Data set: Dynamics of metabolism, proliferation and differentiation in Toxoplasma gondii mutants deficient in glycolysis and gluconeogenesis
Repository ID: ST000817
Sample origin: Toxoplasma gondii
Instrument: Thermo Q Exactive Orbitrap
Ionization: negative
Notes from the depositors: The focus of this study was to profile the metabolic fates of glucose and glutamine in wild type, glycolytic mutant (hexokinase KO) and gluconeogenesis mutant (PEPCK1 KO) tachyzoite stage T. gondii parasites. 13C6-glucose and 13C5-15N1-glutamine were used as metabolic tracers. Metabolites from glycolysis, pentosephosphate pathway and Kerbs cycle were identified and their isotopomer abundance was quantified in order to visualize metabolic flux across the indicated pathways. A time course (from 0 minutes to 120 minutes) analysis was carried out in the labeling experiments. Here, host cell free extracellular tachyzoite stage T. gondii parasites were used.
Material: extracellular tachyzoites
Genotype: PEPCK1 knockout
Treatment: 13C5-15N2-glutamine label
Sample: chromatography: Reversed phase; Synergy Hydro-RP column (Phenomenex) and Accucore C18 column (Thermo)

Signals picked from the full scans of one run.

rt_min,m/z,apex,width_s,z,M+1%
11.77,341.095,3.4e5,5,1,18
11.77,136.931,9.3e4,182,-,-
11.80,150.946,9.2e4,79,-,-
11.80,243.946,7.0e4,20,-,-
11.80,387.286,2.7e5,7,1,27
11.80,292.870,6.1e4,14,-,-
11.81,154.932,6.1e4,20,-,-
11.82,249.113,7.6e4,5,-,-
11.83,277.144,6.9e4,6,-,-
11.83,234.911,1.1e5,231,-,-
11.84,244.806,1.1e5,1,-,-
11.85,317.233,1.9e5,4,1,23
11.86,112.998,1.0e5,13,-,-
11.86,139.002,9.9e4,89,-,-
11.87,134.874,1.5e5,268,-,-
11.87,133.049,6.4e4,6,-,-
11.87,127.002,6.4e4,26,-,-
11.88,241.144,8.7e4,39,-,-
11.90,216.936,9.7e4,141,-,-
11.90,294.885,7.7e4,10,-,-
11.90,150.041,6.8e4,4,-,-
11.90,179.902,6.7e4,35,-,-
11.91,178.864,1.1e5,62,-,-
11.92,175.958,2.3e5,397,-,-
11.92,215.092,1.0e5,34,-,-
11.92,158.081,1.0e5,35,-,-
11.92,186.113,6.5e4,2,-,-
11.92,255.822,6.0e4,9,-,-
11.92,166.050,1.1e5,21,-,-
11.95,225.149,9.8e4,10,-,-
11.95,187.133,2.3e5,71,-,-
11.96,188.034,7.4e4,7,-,-
11.96,371.291,1.0e5,5,-,-
11.99,317.233,9.0e4,5,-,-
12.01,378.918,3.0e5,213,-,-
12.03,153.091,6.2e4,8,-,-
12.03,249.153,1.0e5,38,-,-
12.03,315.181,7.8e4,4,-,-
12.04,449.150,1.0e5,5,-,-
12.04,400.240,8.5e4,4,-,-
12.04,467.224,8.3e4,5,-,-
12.04,389.207,1.3e5,5,-,-
12.04,367.225,2.6e5,4,1,21
12.04,296.890,8.7e4,22,-,-
12.06,461.207,6.9e4,4,-,-
12.07,209.045,6.5e4,18,-,-
12.08,197.962,1.1e5,185,-,-
12.08,251.034,7.4e4,6,-,-
12.08,426.968,2.0e5,7,-,-
12.08,255.160,7.5e4,4,-,-
12.08,239.128,8.6e4,10,-,-
12.10,537.000,7.2e4,6,-,-
12.11,302.899,9.6e4,47,-,-
12.12,225.795,3.1e5,5,-,-
12.12,280.140,7.7e4,48,-,-
12.13,430.860,6.4e4,32,-,-
12.14,226.965,2.4e5,434,-,-
12.14,447.134,2.4e5,6,-,-
12.15,228.902,7.8e4,46,-,-
12.15,209.081,6.4e4,9,-,-
12.16,245.065,6.9e4,4,-,-
12.16,305.118,6.6e4,6,-,-
12.19,265.142,2.6e5,4,-,-
12.19,193.086,1.2e5,8,-,-
12.19,356.923,6.2e4,7,-,-
12.20,333.129,8.0e4,4,-,-
12.22,362.873,6.2e4,9,-,-
12.23,285.207,8.0e4,25,-,-
12.24,300.902,2.6e5,287,-,-
12.25,176.959,8.4e4,88,-,-
12.25,219.087,9.9e4,7,-,-
12.25,315.120,8.6e4,4,-,-
12.25,216.087,7.6e4,6,-,-
12.26,350.103,3.2e5,5,1,26
12.26,460.107,7.4e4,5,-,-
12.27,358.861,6.6e4,11,-,-
12.27,377.085,6.0e4,12,-,-
12.28,381.089,1.3e5,4,-,-
12.28,408.108,6.0e4,5,-,-
12.28,459.106,2.2e5,4,-,-
12.28,259.064,6.1e4,7,-,-
12.29,246.804,1.3e5,5,-,-
12.29,285.149,9.7e4,4,-,-
12.29,227.092,7.3e4,8,-,-
12.29,130.982,1.2e5,230,-,-
12.29,227.793,8.1e4,8,-,-
12.31,270.207,1.8e5,3,-,-
12.31,128.034,1.1e5,124,-,-
12.31,194.923,1.0e5,47,-,-
12.31,160.975,1.2e5,176,-,-
12.32,341.179,8.1e4,12,-,-
12.33,514.893,6.6e4,16,-,-
12.33,143.106,2.2e5,14,-,-
12.35,619.261,1.2e5,4,-,-
12.35,215.075,1.1e5,3,-,-
12.35,153.018,9.6e4,107,-,-
12.36,188.034,8.8e4,6,-,-
12.37,451.197,1.3e5,4,-,-
12.37,567.149,9.1e4,3,-,-
12.37,747.457,7.7e4,3,-,-
12.37,515.153,7.0e4,2,-,-
12.37,422.148,6.8e4,3,-,-
12.37,255.160,6.4e4,17,-,-
12.37,253.144,2.8e5,6,1,17
12.37,445.242,2.8e5,4,1,20
12.37,429.214,1.5e5,4,-,-
12.37,449.163,9.8e4,5,-,-
12.37,479.180,7.9e4,1,-,-
12.37,160.068,7.5e4,9,-,-
12.37,536.215,7.4e4,3,-,-
12.37,665.169,6.7e4,5,-,-
12.38,525.183,1.6e5,5,-,-
12.38,603.199,9.4e4,4,-,-
12.38,717.424,6.2e4,2,-,-
12.38,421.145,2.8e5,4,-,-
12.38,499.161,2.4e5,4,1,27
12.38,394.244,2.3e5,4,1,24
12.38,375.213,1.9e5,4,-,-
12.38,753.474,1.3e5,2,-,-
12.38,457.121,1.2e5,4,1,21
12.38,395.219,1.2e5,4,-,-
12.38,430.165,1.1e5,3,-,-
12.38,423.142,1.1e5,4,-,-
12.38,438.247,1.0e5,4,-,-
12.38,489.132,9.7e4,3,-,-
12.38,405.182,8.1e4,4,-,-
12.38,483.199,7.9e4,2,-,-
12.38,415.199,7.6e4,3,-,-
12.38,557.119,7.1e4,3,-,-
12.39,370.226,2.4e5,4,-,-
12.39,519.165,1.9e5,4,-,-
12.39,416.226,1.4e5,4,-,-
12.39,415.211,1.2e5,3,-,-
12.39,353.231,8.9e4,3,-,-
12.39,593.170,7.2e4,4,-,-
12.39,223.133,6.0e4,3,-,-
12.39,416.265,1.5e5,3,-,-
12.39,215.009,1.5e5,13,-,-
12.39,119.946,1.0e5,29,-,-
12.39,743.445,7.9e4,3,-,-
12.39,587.153,7.3e4,3,-,-
12.39,445.228,6.8e4,3,-,-
12.40,535.211,2.7e5,5,-,-
12.40,451.179,1.6e5,5,1,24
12.40,334.257,1.4e5,3,-,-
12.40,376.216,7.1e4,3,-,-
12.40,459.119,6.0e4,3,-,-
12.40,447.166,1.8e5,5,1,33
12.40,664.508,1.7e5,4,-,-
12.40,172.068,1.6e5,43,-,-
12.40,597.182,1.6e5,4,-,-
12.40,229.107,6.5e4,7,-,-
12.41,233.102,1.5e5,28,-,-
12.41,112.998,1.0e5,2,-,-
12.41,219.087,8.9e4,5,-,-
12.41,154.927,6.7e4,1,-,-
12.41,711.220,2.1e5,297,-,-
12.41,167.034,1.5e5,91,-,-
12.41,437.137,9.4e4,4,-,-
12.41,446.832,8.4e4,27,-,-
12.41,303.144,8.0e4,9,-,-
12.41,379.268,7.9e4,2,-,-
12.42,329.233,6.0e4,5,-,-
12.43,370.886,7.4e4,5,-,-
12.43,277.059,6.4e4,8,-,-
12.45,166.013,2.0e5,310,-,-
12.45,283.191,7.8e4,16,-,-
12.47,111.044,7.5e4,68,-,-
12.48,161.841,6.9e4,26,-,-
12.51,260.916,9.0e4,28,-,-
12.52,308.916,6.8e4,21,-,-
12.52,514.893,6.1e4,24,-,-
12.53,444.972,2.0e5,10,-,-
12.53,374.833,6.2e4,20,-,-
12.54,145.940,9.2e4,75,-,-
12.54,372.902,1.8e5,405,-,-
12.54,325.201,1.4e5,5,-,-
12.54,232.997,1.0e5,16,-,-
12.55,139.075,1.2e5,34,-,-
12.55,436.877,7.6e4,26,-,-
12.56,175.060,6.0e4,7,-,-
12.56,177.091,8.1e4,6,-,-
12.57,491.192,1.1e5,4,-,-
12.57,332.244,1.2e5,4,-,-
12.59,322.215,1.1e5,5,-,-
12.59,296.890,8.6e4,24,-,-
12.59,287.223,8.3e4,4,-,-
12.59,277.144,6.6e4,12,-,-
12.60,358.861,6.5e4,24,-,-
12.61,144.942,7.0e4,21,-,-
12.61,384.935,1.1e5,24,-,-
12.61,173.830,8.6e4,8,-,-
12.61,289.129,8.0e4,7,-,-
12.61,341.233,7.9e4,10,-,-
12.62,735.220,1.7e5,226,-,-
12.62,374.906,9.2e4,25,-,-
12.62,712.223,7.6e4,16,-,-
12.62,294.953,1.0e5,27,-,-
12.63,313.238,1.4e5,17,-,-
12.63,181.976,6.6e4,20,-,-
